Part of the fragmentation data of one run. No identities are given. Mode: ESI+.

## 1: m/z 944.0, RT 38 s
(190.6,6)
(257.2,4)
(277.4,27)
(343.1,21)
(452.0,19)
(515.8,17)
(546.0,14)
(715.7,8)
(720.0,15)
(764.2,23)
(801.7,6)
(816.9,6)
(819.9,20)
(891.5,12)
(897.7,11)
(942.4,11)
(944.0,100)
(944.1,20)

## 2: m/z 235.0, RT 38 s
(118.9,27)
(132.9,26)
(139.0,28)
(139.9,35)
(144.9,31)
(160.9,27)
(168.9,27)
(178.9,32)
(178.9,28)
(193.0,32)
(197.0,27)
(198.9,30)
(198.9,36)
(199.9,28)
(200.9,44)
(216.9,48)
(217.0,34)
(234.9,100)

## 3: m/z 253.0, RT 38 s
(49.3,20)
(81.3,19)
(90.4,17)
(175.0,19)
(186.9,19)
(198.9,57)
(199.9,44)
(200.9,19)
(204.0,18)
(208.9,23)
(212.9,36)
(216.9,73)
(220.4,18)
(231.9,17)
(235.0,100)
(235.9,44)
(237.0,25)
(237.0,21)

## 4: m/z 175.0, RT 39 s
(57.8,17)
(69.1,17)
(77.8,20)
(88.3,20)
(91.8,21)
(118.6,18)
(120.2,19)
(121.9,19)
(123.0,18)
(134.0,21)
(134.9,27)
(139.0,37)
(143.0,26)
(157.0,100)
(159.0,30)
(164.0,25)
(174.9,17)
(175.0,74)

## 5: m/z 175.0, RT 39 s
(62.8,19)
(78.4,17)
(100.3,18)
(120.9,43)
(121.0,17)
(123.0,18)
(125.5,21)
(134.6,18)
(138.9,67)
(141.0,35)
(143.0,25)
(157.0,100)
(158.0,17)
(159.0,21)
(164.0,19)
(171.0,18)
(173.0,18)
(175.0,100)

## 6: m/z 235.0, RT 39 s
(101.3,39)
(116.9,33)
(125.0,40)
(125.9,43)
(136.4,34)
(164.3,38)
(164.9,36)
(166.0,36)
(171.5,42)
(172.4,44)
(173.9,42)
(174.9,36)
(186.9,47)
(198.9,96)
(208.9,43)
(219.0,40)
(235.0,100)
(235.0,41)

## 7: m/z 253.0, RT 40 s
(95.7,18)
(121.0,17)
(157.6,18)
(158.9,21)
(168.9,21)
(185.9,18)
(186.4,23)
(189.5,21)
(198.9,61)
(200.9,19)
(201.9,18)
(211.9,23)
(216.9,84)
(221.9,18)
(234.9,100)
(235.9,23)
(238.9,22)
(253.0,63)

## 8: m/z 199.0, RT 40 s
(64.4,51)
(83.2,55)
(100.9,56)
(109.0,60)
(111.0,57)
(116.9,52)
(116.9,47)
(121.0,61)
(132.0,47)
(140.7,49)
(141.0,85)
(152.9,59)
(157.0,65)
(158.0,63)
(159.0,81)
(175.0,100)
(176.0,51)
(177.0,68)

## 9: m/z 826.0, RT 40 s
(78.9,21)
(136.0,23)
(192.0,22)
(212.9,20)
(263.9,21)
(265.9,22)
(335.9,25)
(433.9,23)
(447.9,27)
(469.9,25)
(531.1,21)
(581.9,21)
(582.9,24)
(694.0,28)
(711.9,22)
(713.2,29)
(717.2,26)
(826.0,100)

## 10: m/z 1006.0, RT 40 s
(85.0,43)
(438.4,56)
(453.3,94)
(629.3,44)
(748.0,26)
(769.9,35)
(775.6,27)
(818.6,41)
(870.0,35)
(893.5,52)
(902.0,41)
(921.9,31)
(937.8,31)
(944.0,60)
(945.0,32)
(945.1,28)
(1006.0,100)
(1006.1,32)

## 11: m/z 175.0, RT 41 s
(97.7,21)
(116.9,23)
(118.9,23)
(121.0,18)
(122.9,21)
(125.0,21)
(134.0,20)
(134.9,25)
(138.9,37)
(143.0,48)
(148.9,18)
(154.0,23)
(157.0,95)
(159.0,18)
(165.0,19)
(171.0,36)
(173.0,19)
(175.0,100)

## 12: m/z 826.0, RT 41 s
(110.4,21)
(203.9,18)
(263.9,23)
(264.9,18)
(266.9,17)
(317.9,19)
(337.9,19)
(427.9,18)
(447.9,17)
(448.9,21)
(449.9,18)
(468.0,17)
(581.9,50)
(603.9,23)
(694.4,18)
(695.6,25)
(718.2,22)
(826.0,100)

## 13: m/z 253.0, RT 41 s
(55.6,14)
(141.6,14)
(155.0,12)
(167.0,12)
(180.9,20)
(184.9,21)
(185.9,14)
(194.9,14)
(198.9,57)
(200.1,12)
(209.1,13)
(216.9,36)
(217.9,22)
(231.9,14)
(234.9,100)
(236.0,12)
(237.0,19)
(253.0,27)

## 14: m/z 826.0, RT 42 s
(150.0,22)
(243.9,21)
(263.3,19)
(265.9,20)
(357.9,23)
(408.2,21)
(444.0,19)
(449.9,26)
(452.0,21)
(456.0,21)
(492.9,20)
(581.9,28)
(583.9,34)
(643.7,21)
(657.9,20)
(675.7,20)
(683.2,24)
(826.0,100)

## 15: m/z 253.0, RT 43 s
(98.0,15)
(112.6,18)
(133.5,16)
(144.5,16)
(166.9,16)
(180.9,27)
(183.9,24)
(187.4,17)
(198.9,80)
(200.9,18)
(201.9,17)
(216.9,84)
(217.9,16)
(218.9,17)
(220.9,22)
(235.0,100)
(236.9,33)
(253.0,67)

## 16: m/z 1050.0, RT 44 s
(46.1,32)
(69.3,37)
(129.1,100)
(130.2,40)
(130.9,27)
(132.1,27)
(135.0,35)
(149.0,32)
(221.7,30)
(491.5,34)
(689.2,27)
(762.7,43)
(791.4,35)
(889.0,30)
(949.9,25)
(979.0,28)
(982.6,27)
(1017.8,27)

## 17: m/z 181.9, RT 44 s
(98.5,26)
(101.5,32)
(101.9,27)
(107.0,31)
(108.0,28)
(116.0,24)
(118.6,21)
(120.9,22)
(123.0,23)
(125.0,25)
(134.0,100)
(143.0,65)
(153.0,21)
(164.0,22)
(168.1,21)
(173.0,26)
(175.0,23)
(180.0,26)

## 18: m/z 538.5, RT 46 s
(135.0,63)
(166.0,64)
(199.1,61)
(330.5,100)
(339.6,65)
(345.9,61)
(348.5,82)
(350.9,75)
(354.5,61)
(386.5,78)
(395.5,75)
(396.5,64)
(413.9,60)
(419.4,79)
(442.5,61)
(446.9,67)
(502.1,63)
(509.9,79)

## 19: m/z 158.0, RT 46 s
(48.7,50)
(88.9,40)
(98.0,57)
(101.0,37)
(107.5,48)
(116.0,41)
(116.9,61)
(118.9,49)
(120.9,43)
(125.0,46)
(134.0,77)
(134.5,50)
(134.9,50)
(135.0,46)
(143.0,98)
(144.0,39)
(151.0,38)
(153.0,100)

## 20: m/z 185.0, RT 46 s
(89.0,41)
(96.3,31)
(98.0,32)
(99.0,33)
(107.0,49)
(107.5,30)
(108.0,32)
(116.0,35)
(125.0,31)
(125.5,31)
(126.0,61)
(133.9,45)
(134.0,65)
(134.5,32)
(137.0,36)
(140.0,35)
(143.0,100)
(166.9,32)

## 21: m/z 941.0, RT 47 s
(169.0,37)
(348.5,41)
(395.5,43)
(396.0,41)
(415.8,33)
(424.9,56)
(431.9,37)
(433.5,31)
(442.5,31)
(446.5,33)
(451.5,42)
(451.9,31)
(498.5,42)
(499.5,35)
(658.1,36)
(740.2,32)
(786.7,35)
(902.0,100)

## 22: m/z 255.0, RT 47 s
(45.5,22)
(69.3,20)
(96.9,21)
(112.5,19)
(129.0,19)
(146.1,20)
(165.9,21)
(180.9,52)
(198.9,91)
(216.9,54)
(217.9,24)
(218.9,41)
(234.9,100)
(235.9,48)
(237.2,21)
(239.4,20)
(250.0,22)
(253.0,40)

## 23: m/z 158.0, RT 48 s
(65.9,34)
(89.0,27)
(107.0,43)
(107.0,44)
(107.5,27)
(116.0,67)
(116.9,49)
(120.9,28)
(125.0,59)
(126.0,33)
(126.5,29)
(134.0,60)
(134.9,29)
(135.0,61)
(143.0,100)
(143.0,30)
(145.5,37)
(155.8,30)

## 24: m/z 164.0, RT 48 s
(107.0,19)
(107.3,52)
(125.0,94)
(132.8,43)
(134.0,100)
(134.5,48)
(134.7,29)
(135.0,40)
(135.0,40)
(135.1,42)
(136.6,17)
(137.8,15)
(138.9,30)
(143.0,48)
(143.0,18)
(152.9,31)
(156.4,24)
(157.0,41)

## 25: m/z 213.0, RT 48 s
(77.0,42)
(98.0,37)
(107.0,100)
(107.5,34)
(116.0,82)
(116.9,62)
(125.0,64)
(131.0,34)
(133.9,51)
(134.0,99)
(134.9,36)
(135.0,45)
(143.0,75)
(155.0,51)
(177.0,41)
(191.9,35)
(198.9,35)
(212.9,37)

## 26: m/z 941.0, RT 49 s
(78.0,67)
(123.6,68)
(348.5,73)
(395.5,59)
(396.0,95)
(414.9,68)
(434.5,77)
(448.8,83)
(451.5,76)
(451.5,65)
(453.0,67)
(498.6,76)
(507.5,65)
(508.5,74)
(567.0,79)
(750.6,86)
(778.7,59)
(902.0,100)

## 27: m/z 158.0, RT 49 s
(89.0,49)
(98.0,33)
(107.0,47)
(112.0,33)
(115.9,42)
(116.0,81)
(116.9,41)
(120.9,32)
(125.0,100)
(134.0,80)
(134.0,30)
(134.5,39)
(134.9,37)
(136.0,41)
(143.0,80)
(143.5,29)
(144.0,36)
(153.0,48)

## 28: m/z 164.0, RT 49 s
(89.0,84)
(98.0,42)
(107.1,31)
(116.0,52)
(116.0,30)
(116.9,43)
(125.0,43)
(125.5,42)
(126.0,56)
(134.0,100)
(134.3,45)
(134.5,42)
(134.9,30)
(135.0,34)
(139.0,36)
(139.0,43)
(146.0,52)
(153.0,38)

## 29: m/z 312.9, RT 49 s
(147.0,27)
(153.1,27)
(171.1,26)
(181.7,26)
(194.9,32)
(214.9,31)
(245.9,26)
(251.9,27)
(254.9,25)
(258.9,42)
(260.9,29)
(268.3,34)
(276.9,100)
(286.9,28)
(294.9,65)
(295.0,34)
(296.9,32)
(312.9,46)

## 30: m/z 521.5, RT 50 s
(145.9,73)
(206.5,74)
(245.9,76)
(254.1,74)
(292.9,89)
(300.0,84)
(312.5,84)
(343.1,76)
(349.5,100)
(359.5,82)
(386.5,74)
(394.8,84)
(420.3,87)
(454.9,85)
(462.8,82)
(465.3,90)
(472.0,87)
(498.8,74)

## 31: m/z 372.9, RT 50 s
(48.0,43)
(140.9,44)
(230.9,100)
(285.4,49)
(286.5,45)
(286.9,56)
(291.9,71)
(291.9,56)
(296.8,53)
(326.9,66)
(336.9,80)
(337.9,49)
(342.2,44)
(355.9,46)
(355.9,67)
(356.9,44)
(359.3,54)
(372.9,51)

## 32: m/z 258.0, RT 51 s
(64.5,32)
(116.9,34)
(140.1,34)
(144.0,33)
(155.1,32)
(198.9,100)
(199.4,43)
(200.9,32)
(200.9,33)
(212.9,35)
(216.9,39)
(219.9,42)
(221.0,35)
(233.9,32)
(234.9,45)
(235.0,55)
(237.0,55)
(256.1,40)

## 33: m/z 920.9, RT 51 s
(176.0,10)
(250.9,22)
(321.9,25)
(411.9,10)
(433.9,25)
(453.9,22)
(454.9,10)
(544.0,16)
(546.0,11)
(564.0,16)
(566.0,41)
(567.0,13)
(658.0,15)
(678.0,74)
(679.0,17)
(790.0,100)
(791.0,25)
(808.0,12)

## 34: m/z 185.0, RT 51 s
(77.3,24)
(89.3,26)
(98.0,26)
(116.0,31)
(116.5,30)
(116.9,26)
(125.0,23)
(125.5,28)
(134.0,100)
(134.5,25)
(134.9,29)
(135.0,30)
(139.0,27)
(143.0,24)
(143.5,28)
(144.0,32)
(168.2,30)
(171.0,31)

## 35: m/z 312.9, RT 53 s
(129.7,43)
(156.9,36)
(171.0,44)
(236.9,44)
(248.9,36)
(257.9,51)
(258.9,64)
(258.9,39)
(269.9,38)
(276.9,100)
(276.9,55)
(283.2,38)
(283.9,41)
(291.4,38)
(294.9,73)
(296.8,45)
(299.9,41)
(312.9,42)

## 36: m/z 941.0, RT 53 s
(274.0,69)
(377.5,81)
(380.2,52)
(395.5,69)
(396.0,77)
(443.0,66)
(443.5,100)
(449.8,56)
(460.5,55)
(499.0,80)
(507.5,80)
(526.0,61)
(584.8,67)
(618.8,72)
(678.0,80)
(721.2,55)
(790.0,52)
(941.0,89)

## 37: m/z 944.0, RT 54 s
(252.4,22)
(303.7,13)
(424.5,22)
(424.6,19)
(501.0,15)
(507.5,22)
(654.0,13)
(657.9,21)
(664.8,14)
(678.0,13)
(707.7,20)
(735.4,22)
(753.7,15)
(779.9,15)
(902.0,14)
(902.0,24)
(922.0,22)
(944.0,100)

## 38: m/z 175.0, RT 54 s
(49.0,28)
(76.2,26)
(86.2,27)
(107.0,29)
(113.8,32)
(121.0,33)
(122.9,20)
(134.9,29)
(139.0,62)
(140.9,23)
(157.0,79)
(158.0,31)
(159.0,30)
(163.0,31)
(164.0,40)
(169.0,24)
(171.0,28)
(175.0,100)

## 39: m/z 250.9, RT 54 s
(50.8,13)
(53.9,17)
(157.0,15)
(163.1,13)
(168.9,14)
(175.0,14)
(180.9,14)
(185.9,17)
(194.9,17)
(198.9,84)
(199.9,17)
(208.1,15)
(208.9,14)
(213.9,14)
(216.9,50)
(235.0,100)
(235.9,18)
(248.9,12)

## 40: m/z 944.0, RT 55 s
(179.9,24)
(247.9,21)
(302.6,24)
(321.5,21)
(330.5,22)
(339.5,29)
(368.5,19)
(395.5,21)
(404.5,26)
(431.8,27)
(451.5,20)
(480.5,43)
(576.8,20)
(703.7,33)
(777.6,21)
(845.2,23)
(871.6,22)
(944.0,100)

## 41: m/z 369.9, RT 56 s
(47.1,37)
(117.1,39)
(133.0,49)
(157.0,44)
(189.1,37)
(237.0,42)
(255.0,47)
(270.9,34)
(276.9,34)
(298.9,43)
(304.3,41)
(329.9,34)
(331.9,36)
(334.9,36)
(336.9,35)
(350.9,36)
(354.9,100)
(359.2,42)

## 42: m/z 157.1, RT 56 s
(47.4,32)
(53.5,29)
(80.5,37)
(89.0,35)
(98.0,57)
(107.0,60)
(114.0,30)
(116.0,30)
(116.5,36)
(125.0,61)
(134.0,63)
(134.5,32)
(134.9,45)
(135.0,44)
(136.0,30)
(143.0,100)
(144.0,30)
(153.0,55)

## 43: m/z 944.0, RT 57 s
(95.0,19)
(126.2,22)
(423.4,22)
(424.5,30)
(425.0,23)
(451.5,22)
(452.0,22)
(498.5,21)
(507.5,25)
(516.5,24)
(566.0,14)
(658.0,29)
(658.0,24)
(675.9,22)
(797.6,20)
(939.6,15)
(943.8,20)
(944.0,100)

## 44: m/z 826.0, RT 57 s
(102.3,17)
(176.0,12)
(257.0,16)
(275.0,19)
(297.7,13)
(429.9,15)
(469.9,15)
(561.9,14)
(566.0,13)
(581.9,13)
(600.4,17)
(645.7,14)
(682.7,15)
(694.0,17)
(694.9,18)
(695.9,13)
(825.9,15)
(826.0,100)

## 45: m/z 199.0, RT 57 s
(61.4,28)
(66.8,30)
(69.5,27)
(93.8,29)
(97.8,31)
(105.0,31)
(134.9,38)
(139.0,65)
(143.0,30)
(153.0,27)
(157.0,100)
(158.0,26)
(159.0,33)
(167.0,34)
(175.0,64)
(175.0,32)
(176.0,29)
(177.0,62)

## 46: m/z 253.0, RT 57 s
(73.9,13)
(98.0,13)
(105.7,15)
(131.5,15)
(159.5,16)
(165.9,13)
(175.0,12)
(184.0,12)
(185.9,13)
(198.9,60)
(208.9,14)
(216.9,16)
(218.9,20)
(234.9,100)
(235.9,16)
(236.9,41)
(253.0,15)
(253.0,17)

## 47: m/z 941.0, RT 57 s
(146.0,54)
(321.5,80)
(348.5,83)
(369.5,53)
(433.5,100)
(452.0,74)
(460.5,51)
(481.0,70)
(498.5,80)
(498.5,61)
(499.0,57)
(511.8,70)
(516.5,51)
(699.7,54)
(703.7,53)
(721.6,63)
(790.0,79)
(879.0,71)

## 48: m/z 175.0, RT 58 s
(69.6,31)
(70.1,24)
(87.0,32)
(116.9,30)
(117.0,23)
(122.9,29)
(125.0,27)
(134.0,29)
(134.5,41)
(134.9,50)
(139.0,62)
(143.0,25)
(143.5,37)
(148.0,23)
(153.0,23)
(157.0,100)
(159.0,46)
(175.0,76)

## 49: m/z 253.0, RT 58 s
(83.4,26)
(85.2,23)
(93.0,27)
(157.0,24)
(160.9,28)
(180.9,57)
(192.6,25)
(198.1,26)
(198.9,95)
(205.0,25)
(205.9,28)
(216.5,26)
(216.9,93)
(218.9,25)
(224.9,26)
(235.0,100)
(236.9,58)
(242.9,24)

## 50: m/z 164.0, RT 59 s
(88.9,55)
(93.3,53)
(98.0,47)
(107.0,42)
(108.0,37)
(110.1,33)
(116.9,100)
(125.0,86)
(134.0,94)
(134.9,69)
(140.0,60)
(143.0,53)
(145.0,38)
(153.0,53)
(154.0,42)
(155.0,48)
(157.0,43)
(164.0,38)

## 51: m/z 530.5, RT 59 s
(151.0,97)
(237.0,92)
(239.9,65)
(246.9,75)
(274.5,65)
(283.1,85)
(283.5,73)
(288.0,68)
(305.9,82)
(313.2,75)
(337.9,80)
(348.5,88)
(382.8,85)
(395.5,70)
(420.3,100)
(436.8,77)
(476.8,68)
(524.4,78)

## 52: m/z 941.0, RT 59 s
(102.4,100)
(368.5,91)
(395.5,64)
(424.5,59)
(442.5,53)
(451.5,58)
(498.5,62)
(499.2,89)
(589.5,55)
(622.0,76)
(636.9,44)
(639.9,45)
(657.9,47)
(769.9,53)
(774.3,59)
(790.0,50)
(902.0,91)
(922.0,56)

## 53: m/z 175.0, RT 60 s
(49.7,29)
(61.7,30)
(63.0,26)
(63.0,27)
(80.3,29)
(120.9,27)
(126.0,36)
(127.4,31)
(134.0,31)
(139.0,35)
(143.0,26)
(144.0,34)
(149.0,27)
(156.5,28)
(157.0,78)
(159.0,30)
(173.5,26)
(175.0,100)

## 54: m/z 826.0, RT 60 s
(154.3,27)
(176.0,19)
(190.8,16)
(218.9,16)
(247.0,22)
(263.9,22)
(299.9,25)
(309.9,18)
(356.9,16)
(452.0,19)
(467.9,17)
(600.7,17)
(678.0,16)
(693.9,45)
(694.0,17)
(696.9,16)
(826.0,100)
(826.1,22)

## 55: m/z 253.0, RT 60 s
(100.6,12)
(116.9,13)
(134.9,16)
(135.9,13)
(180.9,12)
(180.9,19)
(198.9,25)
(199.0,12)
(203.4,12)
(208.4,14)
(213.9,19)
(216.9,45)
(233.9,12)
(235.0,100)
(236.9,21)
(238.9,13)
(249.9,12)
(253.0,32)

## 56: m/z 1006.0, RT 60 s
(140.6,63)
(413.9,32)
(431.3,40)
(489.9,23)
(509.4,35)
(678.0,23)
(709.2,20)
(717.9,25)
(736.0,29)
(810.8,26)
(846.0,25)
(860.6,34)
(944.0,66)
(945.1,24)
(991.3,20)
(1006.0,100)
(1006.0,42)
(1006.2,25)

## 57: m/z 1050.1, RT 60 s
(60.2,28)
(64.1,40)
(106.7,35)
(121.5,46)
(129.1,100)
(130.1,38)
(557.2,34)
(658.0,26)
(791.0,22)
(806.1,32)
(880.6,36)
(913.8,40)
(944.0,31)
(1002.9,31)
(1005.5,30)
(1006.0,36)
(1006.9,28)
(1018.2,25)

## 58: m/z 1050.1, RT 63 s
(63.8,22)
(65.9,31)
(111.1,25)
(113.3,27)
(115.6,20)
(129.1,100)
(130.1,24)
(130.2,18)
(472.9,22)
(474.0,27)
(658.0,19)
(793.8,17)
(839.7,38)
(990.2,17)
(1005.9,22)
(1006.0,37)
(1006.1,17)
(1007.0,22)

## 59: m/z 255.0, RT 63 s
(47.0,26)
(49.1,22)
(81.0,22)
(121.0,22)
(159.8,31)
(162.4,23)
(178.1,23)
(180.9,25)
(198.9,96)
(200.9,23)
(204.9,23)
(208.9,34)
(216.9,53)
(217.9,35)
(234.9,100)
(236.9,42)
(252.9,50)
(255.0,32)

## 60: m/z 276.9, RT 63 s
(116.9,68)
(134.9,34)
(135.9,35)
(138.4,29)
(148.7,32)
(153.0,30)
(155.1,36)
(171.0,29)
(183.9,32)
(198.9,78)
(202.9,29)
(208.9,36)
(216.9,49)
(218.9,31)
(235.0,100)
(237.9,38)
(244.7,46)
(248.9,32)

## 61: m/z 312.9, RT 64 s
(64.5,25)
(104.1,26)
(132.0,25)
(144.2,31)
(171.0,34)
(211.9,26)
(213.6,29)
(230.9,28)
(239.6,30)
(245.9,31)
(260.9,31)
(261.9,27)
(263.0,27)
(264.9,30)
(276.9,45)
(283.0,38)
(294.9,100)
(299.9,31)

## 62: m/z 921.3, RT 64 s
(156.0,9)
(259.0,12)
(292.0,9)
(321.9,14)
(341.9,10)
(342.9,11)
(361.9,8)
(433.9,10)
(454.0,16)
(454.0,9)
(546.0,15)
(566.0,31)
(658.0,13)
(676.0,14)
(678.0,62)
(679.0,15)
(790.0,100)
(791.0,15)

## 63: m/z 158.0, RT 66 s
(62.7,15)
(89.0,25)
(98.0,18)
(102.0,27)
(107.0,34)
(116.0,16)
(117.0,23)
(125.0,41)
(127.0,21)
(134.0,100)
(134.5,24)
(135.0,20)
(136.0,15)
(143.0,64)
(143.5,19)
(147.5,21)
(153.0,15)
(158.0,17)

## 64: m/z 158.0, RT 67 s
(66.2,30)
(67.6,29)
(89.0,38)
(98.0,56)
(107.0,69)
(112.3,36)
(116.0,65)
(117.0,35)
(125.0,57)
(126.5,34)
(134.0,39)
(134.5,34)
(134.9,30)
(135.0,28)
(139.2,26)
(143.0,100)
(143.5,28)
(144.0,52)

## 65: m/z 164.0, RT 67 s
(64.3,58)
(107.0,50)
(108.9,57)
(116.0,59)
(116.0,59)
(116.9,43)
(118.9,41)
(125.0,55)
(125.5,43)
(134.0,77)
(134.5,44)
(135.0,100)
(136.9,52)
(143.0,55)
(146.0,39)
(154.5,56)
(155.5,57)
(157.0,39)

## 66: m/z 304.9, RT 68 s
(51.4,51)
(146.9,54)
(209.9,56)
(227.9,94)
(228.9,60)
(235.0,54)
(235.9,63)
(237.9,100)
(241.9,53)
(245.9,56)
(249.9,50)
(261.9,69)
(263.9,93)
(265.9,56)
(267.4,61)
(269.1,62)
(270.9,51)
(281.9,51)

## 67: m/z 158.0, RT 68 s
(89.0,35)
(89.5,32)
(98.0,50)
(107.0,80)
(107.0,32)
(116.0,29)
(116.9,30)
(117.0,31)
(117.2,34)
(125.0,60)
(126.0,49)
(131.1,29)
(134.0,68)
(134.5,30)
(134.9,34)
(143.0,100)
(144.0,34)
(153.0,54)

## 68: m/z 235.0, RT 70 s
(48.4,27)
(54.5,28)
(114.8,27)
(134.0,25)
(140.9,40)
(144.0,25)
(149.0,35)
(157.0,49)
(168.9,39)
(180.9,36)
(181.3,28)
(186.9,28)
(189.0,25)
(191.9,27)
(198.9,49)
(201.0,37)
(216.9,47)
(234.9,100)

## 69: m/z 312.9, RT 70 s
(137.1,48)
(149.1,41)
(158.9,54)
(202.9,65)
(210.9,49)
(213.9,44)
(224.9,42)
(224.9,44)
(228.9,45)
(243.1,42)
(248.9,48)
(258.9,68)
(259.1,49)
(276.9,90)
(278.7,50)
(278.9,55)
(294.9,100)
(295.9,43)

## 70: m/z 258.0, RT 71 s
(107.0,38)
(119.0,30)
(134.0,72)
(151.0,32)
(158.9,32)
(161.1,45)
(180.9,33)
(181.9,35)
(194.9,33)
(197.1,39)
(198.9,69)
(216.9,100)
(218.9,34)
(219.9,34)
(220.9,36)
(234.9,48)
(235.0,40)
(241.1,39)

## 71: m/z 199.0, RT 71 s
(80.2,23)
(114.0,21)
(128.6,28)
(134.9,26)
(138.6,26)
(139.0,63)
(141.0,36)
(152.5,25)
(153.0,25)
(157.0,100)
(158.0,21)
(159.0,31)
(168.9,22)
(173.0,23)
(175.0,62)
(176.0,30)
(177.0,43)
(178.0,26)

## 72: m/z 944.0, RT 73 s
(119.0,16)
(292.5,14)
(339.9,16)
(395.5,15)
(424.5,15)
(451.5,13)
(465.0,30)
(498.5,16)
(507.5,18)
(510.5,17)
(656.2,16)
(734.7,15)
(782.9,14)
(790.0,17)
(792.7,23)
(902.0,17)
(922.0,13)
(944.0,100)

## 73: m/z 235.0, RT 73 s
(82.2,19)
(108.7,19)
(116.9,18)
(123.0,19)
(130.9,18)
(134.9,18)
(162.0,23)
(168.9,28)
(178.9,18)
(182.9,19)
(188.0,19)
(198.9,31)
(204.9,19)
(217.9,20)
(218.9,25)
(224.9,18)
(225.0,23)
(234.9,100)

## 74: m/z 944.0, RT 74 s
(312.0,26)
(312.5,28)
(339.5,29)
(339.5,23)
(396.0,23)
(442.5,28)
(451.5,24)
(481.0,20)
(488.2,23)
(498.5,23)
(695.7,27)
(707.6,21)
(769.1,20)
(773.6,25)
(833.6,21)
(902.0,20)
(902.2,20)
(944.0,100)

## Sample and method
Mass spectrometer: maXis
Study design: Fractions of extracts from 39 marine-derived actinomycete bacterial strains were analysed by LC-MS for natural product discovery. Solvent blanks are interspersed between samples. No experimental comparison is designed.
Run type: blank
Data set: ICBG Stuffs Upload
Accession: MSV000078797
